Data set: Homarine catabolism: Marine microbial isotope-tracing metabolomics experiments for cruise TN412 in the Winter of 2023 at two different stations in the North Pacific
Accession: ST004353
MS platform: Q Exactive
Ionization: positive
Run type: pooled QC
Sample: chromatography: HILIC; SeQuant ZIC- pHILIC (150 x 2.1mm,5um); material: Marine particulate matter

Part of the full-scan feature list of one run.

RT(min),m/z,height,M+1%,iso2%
0.04,91.055,2.6e6,8,-
0.04,101.060,9.6e5,-,-
0.04,107.050,8.4e5,-,-
0.04,93.022,6.0e5,-,-
0.04,89.060,4.5e5,-,-
0.04,71.050,4.5e5,-,-
0.04,115.076,4.3e5,-,-
0.04,107.086,4.0e5,-,-
0.04,109.102,3.9e5,8,-
0.04,99.044,3.6e5,-,-
0.05,77.039,1.2e6,7,-
0.05,135.117,4.4e5,-,-
0.07,95.050,1.4e6,9,-
0.08,60.045,2.2e6,-,-
0.08,99.056,1.4e6,-,-
0.08,84.045,6.5e5,-,-
0.10,231.116,5.1e6,10,4
0.10,84.056,3.3e6,-,-
0.10,85.040,1.5e6,-,-
0.10,74.061,1.3e6,-,-
0.10,123.079,4.5e5,-,-
0.10,61.040,3.6e5,-,-
0.12,111.092,4.2e6,-,-
0.12,88.076,2.9e6,4,-
0.12,113.108,1.3e6,-,-
0.12,100.113,1.1e6,-,-
0.12,139.123,9.6e5,-,-
0.12,259.148,8.4e5,-,-
0.12,99.092,8.1e5,-,-
0.12,114.092,5.2e5,-,-
0.12,167.154,4.7e5,-,-
0.12,96.081,4.3e5,-,-
0.12,128.144,3.8e5,-,-
0.13,74.097,1.2e7,-,-
0.13,115.123,1.7e6,-,-
0.13,324.077,1.1e6,7,-
0.13,72.081,1.1e6,-,-
0.13,102.128,1.0e6,-,-
0.13,73.077,4.2e5,-,-
0.13,369.135,3.8e5,-,-
0.13,87.092,3.6e5,-,-
0.15,128.954,9.9e6,-,-
0.15,234.918,1.0e6,3,-
0.15,168.946,8.3e5,-,-
0.15,367.094,6.6e5,-,-
0.15,309.041,6.1e5,-,-
0.15,284.197,5.8e5,18,-
0.15,274.910,4.9e5,-,-
0.16,250.892,5.5e5,-,-
0.21,144.927,3.3e6,-,-
0.21,160.901,5.4e5,-,-
0.21,339.264,3.7e5,-,-
0.23,78.956,7.2e5,-,-
0.37,341.103,1.4e6,-,-
0.58,297.050,4.3e5,-,-
0.63,296.046,1.0e7,-,-
0.71,269.035,1.2e6,-,-
0.81,104.071,3.9e5,-,-
1.27,243.183,9.6e5,28,-
1.27,568.296,7.4e5,27,8
1.35,432.238,8.6e5,-,-
1.41,404.207,5.4e5,-,-
1.41,387.180,5.1e5,27,6
1.47,320.170,1.1e6,16,2
1.61,266.160,1.2e6,12,-
1.61,249.133,1.0e6,14,-
1.61,99.045,6.1e5,6,-
1.61,496.275,3.8e5,27,-
1.62,468.244,9.1e5,22,-
1.62,274.274,8.1e5,-,-
1.62,98.985,4.2e5,-,-
1.62,217.107,3.6e5,11,-
1.64,163.133,1.2e6,9,-
1.69,198.185,8.5e5,14,-
1.72,290.269,7.8e5,20,-
1.72,104.071,5.0e5,5,-
1.78,338.181,3.6e6,14,2
1.84,267.144,6.8e5,11,5
1.86,284.170,6.9e5,14,-
1.86,344.228,4.7e5,15,-
1.90,98.072,7.4e5,-,-
1.92,300.202,5.1e5,13,-
1.93,397.912,8.4e5,5,92
1.93,188.958,6.5e5,-,-
1.93,190.957,6.1e5,4,-
1.93,147.931,3.7e5,-,-
1.98,226.180,1.7e6,15,-
1.98,244.191,1.3e6,15,-
1.99,289.248,6.7e5,15,-
2.01,239.149,1.1e6,11,-
2.01,256.175,4.2e5,10,-
2.03,100.076,8.2e5,6,-
2.06,128.954,4.9e5,-,-
2.07,152.128,4.3e5,8,-
2.07,135.102,3.8e5,-,-
2.12,114.092,7.1e6,6,-
2.13,195.123,2.2e7,9,1
2.13,212.149,3.4e6,9,1
2.13,302.196,2.7e6,16,2
2.13,240.180,1.7e6,12,-
2.13,133.086,5.9e5,6,-
2.13,217.105,5.3e5,-,-
2.13,177.112,4.4e5,12,-
2.13,89.060,3.9e5,-,-
2.19,83.061,7.0e5,-,-
2.24,233.150,4.3e5,10,-
2.26,202.180,1.2e7,11,-
2.26,227.175,1.2e6,15,-
2.26,126.055,5.5e5,-,-
2.29,151.097,4.5e6,6,1
2.29,168.123,2.0e6,7,3
2.29,292.175,6.4e5,-,-
2.29,229.107,5.3e5,-,-
2.29,198.149,4.4e5,-,-
2.29,89.060,3.8e5,-,-
2.30,239.139,2.1e6,12,-
2.30,247.167,1.7e6,13,-
2.30,124.087,1.1e6,7,6
2.30,284.197,7.3e5,17,-
2.32,206.139,4.2e5,13,-
2.33,217.107,2.5e6,11,-
2.33,173.081,1.1e6,8,-
2.33,280.175,1.1e6,13,-
2.33,252.144,9.7e5,8,-
2.33,235.118,8.9e5,10,7
2.44,284.170,7.5e5,10,-
2.44,267.144,4.1e5,-,-
2.53,96.045,1.1e6,6,-
2.59,128.954,5.3e5,-,-
2.78,123.055,1.7e6,-,-
2.81,98.072,4.1e6,-,-
2.81,112.087,3.2e6,-,-
2.81,73.077,3.1e6,-,-
2.81,101.071,2.3e6,-,-
2.81,97.076,2.0e6,-,-
2.81,110.072,1.4e6,-,-
2.81,124.087,1.3e6,-,-
2.81,122.071,1.2e6,-,-
2.81,137.082,1.1e6,-,-
2.81,140.082,1.1e6,-,-
2.81,151.098,9.6e5,-,-
2.81,136.087,9.1e5,-,-
2.81,125.082,6.8e5,-,-
2.81,95.061,6.2e5,-,-
2.81,85.077,5.9e5,-,-
2.81,111.092,5.4e5,-,-
2.81,84.056,4.8e5,-,-
2.81,179.093,4.7e5,-,-
2.81,123.067,4.7e5,-,-
2.81,139.098,4.6e5,-,-
2.81,102.067,4.6e5,-,-
2.81,117.066,4.5e5,-,-
2.81,149.082,4.5e5,-,-
2.81,163.098,4.5e5,-,-
2.81,164.093,4.2e5,-,-
2.81,113.071,4.2e5,-,-
2.81,87.092,4.1e5,-,-
2.81,126.103,3.9e5,-,-
2.81,99.067,3.9e5,-,-
2.81,125.071,3.9e5,-,-
2.81,126.066,3.8e5,-,-
2.81,166.098,3.7e5,-,-
2.84,118.065,1.4e6,-,-
2.96,144.982,5.5e5,5,42
3.17,148.097,1.7e6,6,-
3.19,130.086,2.2e6,7,-
3.20,98.072,5.7e5,-,-
3.20,85.077,4.6e5,-,-
3.28,217.107,4.6e5,-,-
3.30,265.003,6.9e5,-,-
3.53,85.077,4.4e5,-,-
3.60,114.092,4.1e5,-,-
3.62,134.081,4.6e5,8,-
3.62,150.113,4.1e5,-,-
3.65,284.170,4.2e5,-,-
3.73,98.072,6.1e5,-,-
3.80,92.037,1.1e6,-,-
4.02,150.113,1.3e6,-,-
4.08,95.086,4.7e6,-,-
4.12,139.050,5.1e5,8,-
4.14,98.072,8.7e5,-,-
4.18,121.040,8.8e5,-,-
4.24,96.089,3.8e5,-,-
4.32,112.112,5.3e7,8,-
4.35,88.076,4.1e5,-,-
4.37,98.072,2.4e6,4,-
4.37,112.087,1.6e6,-,-
4.37,122.071,1.1e6,-,-
4.37,73.077,1.1e6,-,-
4.37,110.072,9.9e5,-,-
4.37,97.076,9.2e5,-,-
4.37,137.082,8.4e5,-,-
4.37,140.082,7.9e5,-,-
4.37,136.087,6.2e5,-,-
4.37,151.098,5.9e5,-,-
4.37,101.071,5.6e5,-,-
4.37,125.082,5.6e5,-,-
4.37,123.067,4.8e5,-,-
4.37,163.098,4.3e5,-,-
4.37,84.056,4.3e5,-,-
4.37,164.093,3.7e5,-,-
4.37,149.082,3.7e5,-,-
4.37,154.097,3.6e5,-,-
4.78,124.039,6.1e5,-,-
4.89,98.072,1.1e6,4,-
4.89,112.087,7.8e5,-,-
4.89,110.072,4.7e5,-,-
4.89,97.076,4.2e5,-,-
4.89,122.071,4.0e5,-,-
4.89,137.082,3.8e5,-,-
5.19,268.104,1.2e6,-,-
5.28,74.097,6.3e5,-,-
5.33,136.062,3.6e6,6,2
5.51,112.087,5.5e6,-,-
5.51,98.072,5.3e6,-,-
5.51,73.077,4.5e6,-,-
5.51,97.076,3.2e6,-,-
5.51,122.071,2.5e6,-,-
5.51,137.082,2.4e6,-,-
5.51,110.072,2.2e6,-,-
5.51,140.082,2.2e6,-,-
5.51,101.071,1.9e6,-,-
5.51,124.087,1.8e6,6,-
5.51,151.098,1.7e6,-,-
5.51,136.087,1.6e6,-,-
5.51,154.097,1.2e6,-,-
5.51,163.098,1.1e6,-,-
5.51,84.056,1.1e6,-,-
5.51,95.061,1.1e6,-,-
5.51,85.077,8.7e5,-,-
5.51,220.119,8.4e5,-,-
5.51,164.093,8.4e5,-,-
5.51,126.066,8.2e5,-,-
5.51,125.082,7.5e5,-,-
5.51,111.092,7.4e5,-,-
5.51,99.067,7.1e5,-,-
5.51,152.082,7.1e5,-,-
5.51,190.108,7.0e5,11,-
5.51,166.098,6.6e5,-,-
5.51,108.056,6.3e5,-,-
5.51,165.114,6.2e5,-,-
5.51,125.071,6.2e5,-,-
5.51,113.071,5.9e5,-,-
5.51,138.066,5.9e5,-,-
5.51,99.056,5.5e5,-,-
5.51,109.076,4.8e5,-,-
5.51,138.103,4.6e5,-,-
5.51,207.124,4.4e5,-,-
5.51,102.067,4.2e5,-,-
5.51,117.066,4.0e5,-,-
5.51,232.119,3.9e5,-,-
5.51,127.087,3.8e5,-,-
5.51,128.082,3.8e5,-,-
5.51,114.066,3.7e5,-,-
5.51,115.087,3.7e5,-,-
5.54,272.970,3.6e5,-,-
5.68,268.014,7.1e5,-,-
5.76,98.072,1.5e6,-,-
5.76,73.077,1.1e6,-,-
5.76,112.087,1.0e6,-,-
5.76,122.071,7.4e5,-,-
5.76,140.082,7.3e5,-,-
5.76,84.056,6.8e5,-,-
5.76,137.082,6.0e5,-,-
5.76,101.071,5.4e5,-,-
5.76,97.076,4.9e5,-,-
5.76,110.072,4.8e5,-,-
5.76,123.067,4.7e5,-,-
5.76,179.093,4.5e5,-,-
5.76,136.087,4.3e5,-,-
5.78,85.077,3.9e5,-,-
5.89,338.342,1.2e6,-,-
5.99,276.196,9.3e5,19,-
6.01,250.988,9.9e6,-,-
6.04,96.089,3.7e5,-,-
6.07,154.053,5.9e5,-,-
6.12,134.118,6.5e5,-,-
6.19,90.092,4.0e5,-,-
6.19,88.076,3.6e5,-,-
6.25,114.092,4.6e5,-,-
6.30,144.075,9.2e5,-,-
6.30,96.089,4.2e5,-,-
6.34,146.075,4.4e7,-,-
6.34,145.072,1.2e7,-,-
6.34,138.055,8.1e6,7,-
6.34,145.078,3.2e6,-,-
6.34,144.069,2.7e6,-,-
6.34,143.065,9.7e5,-,-
6.34,101.083,4.2e5,-,-
6.42,98.072,1.0e6,-,-
6.42,85.077,5.9e5,-,-
6.46,239.139,1.0e6,14,-
6.46,247.167,4.7e5,15,-
6.51,62.061,3.6e5,-,-
6.59,61.040,2.0e6,1,-
6.65,85.077,5.2e5,-,-
6.72,166.086,4.5e5,13,-
6.72,120.081,4.2e5,12,-
6.74,114.092,3.9e5,-,-
6.78,88.076,3.9e5,-,-
7.01,118.065,1.2e6,-,-
7.03,85.077,3.8e5,-,-
7.09,98.072,2.7e6,4,-
7.09,73.077,1.3e6,-,-
7.09,97.076,9.9e5,-,-
7.09,110.072,9.5e5,-,-
7.09,137.082,9.4e5,-,-
7.09,101.071,9.0e5,-,-
7.09,140.082,8.9e5,-,-
7.09,122.071,8.5e5,-,-
7.09,151.098,6.7e5,-,-
7.09,136.087,5.9e5,-,-
7.09,123.067,5.4e5,-,-
7.09,154.097,4.8e5,-,-
7.09,84.056,4.7e5,-,-
7.09,149.082,3.7e5,-,-
7.11,120.102,4.3e5,-,-
7.24,137.046,1.4e6,7,-
7.24,114.092,4.0e5,-,-
7.26,112.051,5.7e5,-,-
7.29,73.077,5.0e6,-,-
7.29,98.072,4.9e6,-,-
7.29,112.087,4.1e6,-,-
7.29,101.071,2.7e6,-,-
7.29,97.076,2.1e6,-,-
7.29,140.082,1.4e6,-,-
7.29,110.072,1.4e6,-,-
7.29,137.082,1.3e6,-,-
7.29,124.087,1.3e6,6,-
7.29,122.071,1.2e6,-,-
7.29,151.098,1.0e6,-,-
7.29,123.041,9.0e5,-,-
7.29,136.087,8.4e5,-,-
7.29,123.067,7.0e5,-,-
7.29,102.067,6.9e5,-,-
7.29,85.077,6.7e5,-,-
7.29,84.056,6.5e5,-,-
7.29,95.061,6.3e5,-,-
7.29,126.066,6.2e5,-,-
7.29,125.082,6.1e5,-,-
7.29,163.098,6.0e5,-,-
7.29,99.056,5.7e5,-,-
7.29,117.066,5.4e5,-,-
7.29,113.071,5.1e5,-,-
7.29,149.082,4.8e5,-,-
7.29,164.093,4.7e5,-,-
7.29,125.071,4.6e5,-,-
7.29,89.071,4.6e5,-,-
7.29,152.082,4.3e5,-,-
7.29,128.082,4.3e5,-,-
7.29,111.092,4.0e5,-,-
7.29,138.066,3.8e5,-,-
7.29,166.098,3.7e5,-,-
7.35,62.061,4.6e5,-,-
7.37,144.102,1.0e6,8,-
7.37,150.113,6.7e5,6,-
7.44,132.102,2.4e6,7,-
7.44,118.065,1.2e6,-,-
7.53,127.073,1.3e6,3,-
7.55,76.076,6.1e6,4,-
7.55,184.064,4.1e5,8,-
7.59,118.065,1.1e6,-,-
7.64,118.065,1.2e6,-,-
7.66,157.097,4.4e5,11,-
7.67,112.051,2.7e6,4,-
7.79,98.072,9.6e5,-,-
7.79,112.087,5.8e5,-,-
7.79,73.077,5.5e5,-,-
7.98,250.051,4.4e5,-,-
8.04,123.097,4.9e5,-,-
8.07,118.086,7.4e7,6,-
8.07,124.100,2.0e6,-,-
8.08,234.077,1.2e6,-,-
8.08,119.084,5.3e5,-,-
8.08,132.102,5.3e5,-,-
8.17,98.072,3.5e6,-,-
8.17,112.087,2.8e6,-,-
8.17,73.077,2.8e6,-,-
8.17,97.076,1.5e6,-,-
8.17,101.071,1.4e6,-,-
8.17,140.082,1.2e6,-,-
8.17,110.072,1.2e6,-,-
8.17,137.082,1.1e6,-,-
8.17,122.071,8.7e5,-,-
8.17,136.087,6.0e5,-,-
8.17,95.061,5.8e5,-,-
8.17,102.067,5.2e5,-,-
8.17,85.077,5.0e5,-,-
8.17,84.056,4.8e5,-,-
8.17,126.066,4.7e5,-,-
8.17,117.066,4.4e5,-,-
8.17,86.061,3.7e5,-,-
8.27,171.113,2.2e6,-,-
8.28,194.085,4.2e5,-,-
8.31,164.057,4.2e5,9,-
8.39,62.061,5.2e5,3,-
8.48,118.065,1.1e6,-,-
8.48,141.031,5.5e5,4,-
8.51,73.077,4.2e6,-,-
8.51,98.072,3.8e6,-,-
